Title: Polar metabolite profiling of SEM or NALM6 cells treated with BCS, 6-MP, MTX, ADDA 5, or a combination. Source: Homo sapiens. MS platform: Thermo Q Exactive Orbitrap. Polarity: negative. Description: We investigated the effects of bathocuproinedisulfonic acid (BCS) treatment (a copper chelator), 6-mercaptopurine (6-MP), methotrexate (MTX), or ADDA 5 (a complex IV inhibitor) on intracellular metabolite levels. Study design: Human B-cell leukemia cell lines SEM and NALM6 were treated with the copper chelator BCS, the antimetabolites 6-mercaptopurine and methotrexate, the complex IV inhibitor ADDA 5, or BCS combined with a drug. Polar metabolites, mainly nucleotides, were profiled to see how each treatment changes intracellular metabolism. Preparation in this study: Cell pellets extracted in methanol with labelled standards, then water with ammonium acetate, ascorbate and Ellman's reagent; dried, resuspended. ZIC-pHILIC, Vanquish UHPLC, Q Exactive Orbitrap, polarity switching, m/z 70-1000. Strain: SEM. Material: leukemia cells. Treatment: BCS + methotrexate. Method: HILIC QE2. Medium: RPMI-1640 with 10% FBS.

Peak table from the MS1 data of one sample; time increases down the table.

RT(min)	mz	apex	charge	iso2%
3.49	552.935	3.7e5	1	26
3.49	370.036	3.0e5	-	-
3.49	744.557	2.2e5	-	-
3.49	151.991	2.0e5	-	-
3.49	209.003	1.7e5	-	-
3.49	301.995	1.4e5	-	-
3.52	461.908	8.6e5	-	-
3.52	94.996	5.1e5	-	-
3.52	886.858	3.8e5	1	-
3.52	136.042	3.6e5	-	-
3.52	367.980	3.0e5	-	-
3.52	430.941	2.7e5	-	-
3.52	231.051	2.2e5	-	-
3.52	167.000	1.9e5	-	-
3.52	878.865	1.8e5	-	-
3.52	182.976	1.8e5	-	-
3.52	140.037	1.8e5	-	-
3.52	168.031	1.5e5	-	-
3.54	114.970	1.9e6	-	-
3.54	141.021	8.1e5	-	-
3.54	286.057	3.6e5	-	-
3.54	414.920	3.3e5	-	-
3.54	448.920	2.8e5	-	-
3.54	168.068	2.7e5	-	-
3.54	153.976	2.6e5	-	-
3.54	98.991	2.2e5	-	-
3.54	267.062	1.5e5	-	-
3.54	254.031	1.5e5	-	-
3.56	520.012	1.4e5	-	-
3.57	168.967	1.1e6	-	-
3.57	154.016	9.6e5	-	-
3.57	380.056	4.5e5	-	-
3.57	106.996	4.2e5	-	-
3.57	414.937	4.2e5	-	-
3.57	392.986	4.0e5	1	-
3.57	876.867	3.7e5	-	-
3.57	87.045	3.4e5	-	-
3.57	169.015	3.1e5	-	-
3.57	246.990	2.8e5	-	-
3.57	136.991	2.0e5	-	-
3.57	137.008	2.0e5	-	-
3.57	431.932	1.6e5	-	-
3.57	258.062	1.5e5	-	-
3.59	427.909	1.5e5	-	-
3.59	85.029	5.6e5	-	-
3.59	183.042	4.9e5	-	-
3.59	76.970	4.0e5	-	-
3.59	71.014	3.7e5	-	-
3.59	166.052	2.8e5	-	-
3.59	199.171	2.8e5	-	-
3.59	243.990	2.7e5	-	-
3.59	184.969	2.4e5	-	-
3.59	185.029	2.3e5	-	-
3.59	100.040	2.2e5	-	-
3.59	98.025	2.1e5	-	-
3.59	92.998	2.1e5	-	-
3.59	245.972	1.4e5	-	-
3.59	324.976	1.4e5	-	-
3.61	340.953	2.1e6	-	-
3.62	211.073	1.9e6	-	-
3.62	854.886	1.5e6	1	31
3.62	426.914	9.8e5	-	-
3.62	94.996	9.6e5	-	-
3.62	83.991	4.0e5	-	-
3.62	116.965	3.3e5	-	-
3.62	93.046	2.8e5	-	-
3.62	171.140	2.4e5	-	-
3.62	170.981	2.1e5	-	-
3.62	273.061	2.1e5	-	-
3.62	145.016	1.9e5	-	-
3.62	167.047	1.8e5	-	-
3.62	296.956	1.7e5	-	-
3.62	340.087	1.3e5	-	-
3.64	73.029	1.6e6	-	-
3.64	190.971	5.8e5	-	-
3.64	260.923	5.6e5	-	-
3.64	521.966	4.4e5	-	-
3.64	384.943	4.2e5	-	-
3.64	191.021	3.6e5	-	-
3.64	258.977	3.6e5	-	-
3.64	309.073	2.9e5	-	-
3.64	172.955	2.3e5	-	-
3.64	184.896	2.2e5	-	-
3.64	192.042	2.2e5	-	-
3.64	171.962	1.7e5	-	-
3.66	127.973	1.7e6	-	-
3.66	87.009	1.0e6	-	-
3.66	83.014	7.4e5	-	-
3.66	153.990	6.3e5	-	-
3.66	187.949	3.8e5	-	-
3.66	426.708	3.7e5	-	-
3.66	120.010	3.2e5	-	-
3.66	265.083	1.5e5	-	-
3.66	409.083	1.5e5	-	-
3.69	520.964	2.0e6	-	-
3.69	261.958	1.9e6	-	-
3.69	321.985	1.5e6	1	-
3.69	153.008	1.3e6	-	-
3.69	115.005	6.0e5	-	-
3.69	167.959	5.5e5	-	-
